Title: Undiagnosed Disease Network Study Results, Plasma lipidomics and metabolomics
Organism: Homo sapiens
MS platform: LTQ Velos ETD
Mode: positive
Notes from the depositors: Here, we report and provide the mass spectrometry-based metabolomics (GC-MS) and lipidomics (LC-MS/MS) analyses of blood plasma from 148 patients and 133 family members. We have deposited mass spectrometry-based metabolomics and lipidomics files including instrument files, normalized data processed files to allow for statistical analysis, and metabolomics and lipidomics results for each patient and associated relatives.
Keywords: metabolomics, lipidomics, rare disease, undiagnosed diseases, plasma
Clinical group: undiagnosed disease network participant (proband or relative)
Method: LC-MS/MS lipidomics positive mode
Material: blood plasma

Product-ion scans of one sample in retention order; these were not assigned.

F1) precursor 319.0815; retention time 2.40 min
149.091 9.9; 163.158 14.0; 190.907 12.3; 271.229 9.6; 272.194 14.8; 273.220 30.8; 274.119 6.8; 277.046 20.8; 278.102 6.6; 287.170 11.6; 299.100 7.0; 300.240 37.8; 301.110 99.7; 302.056 100.0

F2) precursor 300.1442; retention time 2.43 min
93.087 6.0; 118.084 9.0; 123.013 2.3; 171.204 2.6; 206.127 3.2; 211.098 2.3; 237.069 3.0; 241.157 15.4; 254.241 8.0; 255.073 2.6; 268.074 6.6; 269.101 2.1; 282.081 41.5; 283.224 100.0

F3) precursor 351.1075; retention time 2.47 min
171.157 31.8; 172.159 49.4; 210.138 82.7; 211.164 62.6; 218.209 60.8; 219.058 57.1; 237.150 25.6; 245.103 32.1; 291.244 25.0; 293.066 34.8; 309.103 90.7; 331.305 21.9; 332.709 79.6; 333.337 100.0

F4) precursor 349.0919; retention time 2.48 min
88.084 30.9; 89.124 12.3; 162.062 13.4; 209.088 66.4; 210.156 49.2; 261.015 16.0; 262.128 13.7; 289.090 32.7; 291.111 49.5; 302.370 13.0; 303.308 38.7; 305.320 26.1; 330.331 53.7; 331.280 100.0

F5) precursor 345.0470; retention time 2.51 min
186.785 2.0; 243.078 2.2; 249.014 4.8; 262.008 6.8; 262.904 19.7; 285.247 2.8; 287.182 3.0; 289.236 2.1; 312.979 100.0; 327.360 6.4; 328.246 10.6

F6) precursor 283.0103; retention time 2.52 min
89.014 63.1; 105.039 4.4; 132.972 85.1; 177.081 100.0; 195.146 21.5; 205.074 4.8; 221.083 14.6; 223.146 7.1; 239.083 19.1; 241.174 7.3; 247.170 5.5; 251.147 6.6; 265.249 44.2; 266.122 5.8

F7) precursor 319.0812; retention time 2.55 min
136.006 22.0; 190.957 16.2; 195.169 26.9; 211.269 23.3; 236.933 38.7; 243.131 11.7; 258.950 12.3; 261.181 21.2; 273.215 16.7; 275.080 21.0; 277.022 12.4; 287.142 11.4; 301.165 100.0; 302.196 33.9

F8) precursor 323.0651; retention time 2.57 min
186.964 3.1; 197.003 23.6; 227.065 28.5; 245.060 100.0; 273.011 16.3; 291.029 74.3; 305.046 40.0

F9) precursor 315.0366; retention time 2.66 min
187.031 4.6; 218.975 11.4; 233.106 6.9; 255.195 4.9; 269.193 3.3; 270.099 2.1; 282.976 100.0; 283.959 4.3; 287.060 5.9; 297.213 16.6; 298.246 3.8

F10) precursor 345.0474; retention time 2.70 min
140.964 3.9; 197.115 11.4; 213.055 14.8; 219.180 4.7; 249.019 8.7; 255.157 6.0; 262.313 4.2; 263.034 80.8; 271.113 47.1; 284.195 4.0; 285.161 4.5; 313.040 100.0; 327.218 13.2; 328.259 10.0

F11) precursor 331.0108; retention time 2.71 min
145.104 67.3; 186.058 100.0; 187.061 6.5; 258.098 9.3; 331.012 56.4

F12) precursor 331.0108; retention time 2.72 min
144.970 20.8; 183.113 7.6; 186.108 21.6; 191.041 13.1; 203.141 6.1; 207.218 24.8; 208.152 19.2; 249.107 36.7; 253.015 16.7; 270.077 8.8; 271.093 20.7; 287.134 7.9; 298.945 100.0; 313.233 27.3

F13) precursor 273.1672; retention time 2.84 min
123.051 12.0; 163.078 8.7; 173.068 8.1; 186.008 52.2; 189.066 9.1; 198.036 14.7; 199.165 9.2; 205.033 8.1; 227.169 9.8; 231.132 12.0; 232.146 7.3; 241.043 11.0; 245.109 100.0; 255.060 57.9

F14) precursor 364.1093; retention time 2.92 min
149.070 13.9; 149.977 25.9; 151.106 7.2; 168.148 26.6; 214.173 19.6; 215.195 28.1; 215.999 25.5; 298.093 94.4; 299.105 100.0; 300.150 33.0; 327.230 9.6; 328.244 32.5; 346.214 29.4; 354.930 7.9

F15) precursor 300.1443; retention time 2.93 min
85.015 11.3; 97.034 4.3; 138.996 12.9; 198.109 4.4; 203.073 7.0; 240.147 7.2; 241.056 47.4; 254.296 5.1; 258.128 8.2; 259.128 15.7; 277.034 13.7; 282.199 39.1; 283.050 100.0; 297.104 4.0

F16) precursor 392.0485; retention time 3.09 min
113.082 29.1; 149.005 64.0; 150.049 24.8; 279.144 30.5; 280.230 33.8; 328.873 22.3; 334.226 21.6; 351.064 26.0; 360.209 21.5; 369.068 36.7; 373.191 63.1; 374.189 100.0; 375.229 49.9; 378.045 33.0

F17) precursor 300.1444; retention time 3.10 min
96.979 4.5; 112.114 3.7; 171.958 4.4; 183.086 3.8; 186.091 3.4; 209.101 3.3; 232.134 9.5; 241.283 5.3; 256.151 6.3; 268.230 11.6; 272.215 5.9; 272.982 3.2; 282.189 40.0; 283.168 100.0

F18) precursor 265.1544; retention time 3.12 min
115.967 20.9; 116.974 24.2; 130.969 2.9; 143.941 100.0; 149.099 6.0; 174.990 20.5; 205.169 3.5; 206.050 10.9; 207.133 8.4; 233.192 6.4; 247.075 9.2

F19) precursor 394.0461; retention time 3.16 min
271.222 17.6; 334.311 26.2; 335.288 25.6; 336.207 20.7; 337.018 84.4; 347.289 20.8; 351.102 22.0; 359.280 21.1; 367.096 24.9; 375.325 71.8; 376.247 100.0; 377.304 72.6; 380.129 35.8; 385.275 19.2

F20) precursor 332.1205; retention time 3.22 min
148.997 12.1; 150.034 11.5; 151.071 6.3; 182.015 50.0; 183.044 61.0; 183.992 27.6; 296.353 8.3; 297.146 49.7; 298.169 100.0; 299.199 10.9

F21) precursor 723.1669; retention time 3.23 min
392.088 17.4; 393.158 12.9; 394.034 100.0

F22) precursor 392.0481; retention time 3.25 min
98.077 13.8; 113.043 24.4; 149.028 83.0; 166.937 14.2; 232.095 25.7; 257.218 17.6; 279.104 41.7; 335.009 20.1; 356.249 36.5; 368.833 20.1; 373.387 100.0; 374.281 33.8; 375.136 25.6; 378.157 24.2

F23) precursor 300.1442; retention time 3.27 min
98.965 19.8; 108.116 12.3; 111.075 15.3; 139.123 14.5; 159.169 12.2; 160.105 16.2; 164.050 12.4; 198.190 16.8; 240.079 21.8; 241.088 24.0; 257.042 32.3; 258.070 13.4; 258.916 34.9; 283.195 100.0

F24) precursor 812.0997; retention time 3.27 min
392.049 100.0; 393.052 20.4; 394.047 87.8; 480.982 15.6; 481.985 13.4; 482.980 99.8

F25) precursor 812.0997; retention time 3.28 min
392.029 8.0; 394.020 7.1; 480.974 16.7; 481.994 16.5; 482.946 100.0; 784.027 10.2; 785.055 41.3

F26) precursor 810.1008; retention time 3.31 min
391.990 11.7; 480.946 100.0; 783.015 37.3

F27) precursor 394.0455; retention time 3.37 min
227.926 0.9; 378.014 0.5; 379.023 1.4; 394.047 100.0

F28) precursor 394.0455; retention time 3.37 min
123.007 37.9; 150.082 31.2; 172.126 19.3; 209.183 41.8; 334.923 26.2; 336.221 38.4; 343.241 43.9; 357.398 55.9; 358.199 18.1; 359.254 63.8; 375.434 34.0; 376.389 100.0; 377.134 86.9; 384.910 18.4

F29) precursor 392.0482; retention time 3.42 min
112.979 66.6; 113.977 24.6; 148.957 100.0; 279.118 61.6; 280.106 54.5; 283.059 40.5; 323.240 34.0; 328.890 75.7; 341.239 72.1; 351.137 25.7; 373.249 69.2; 374.319 25.2; 378.014 24.5; 382.161 40.9

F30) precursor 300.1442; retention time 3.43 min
86.068 95.1; 111.982 14.0; 123.038 43.2; 152.189 22.8; 168.209 32.7; 188.175 17.4; 201.074 12.8; 247.122 14.5; 254.155 15.8; 264.028 25.7; 268.142 15.8; 282.227 100.0; 283.140 96.2; 300.140 33.8
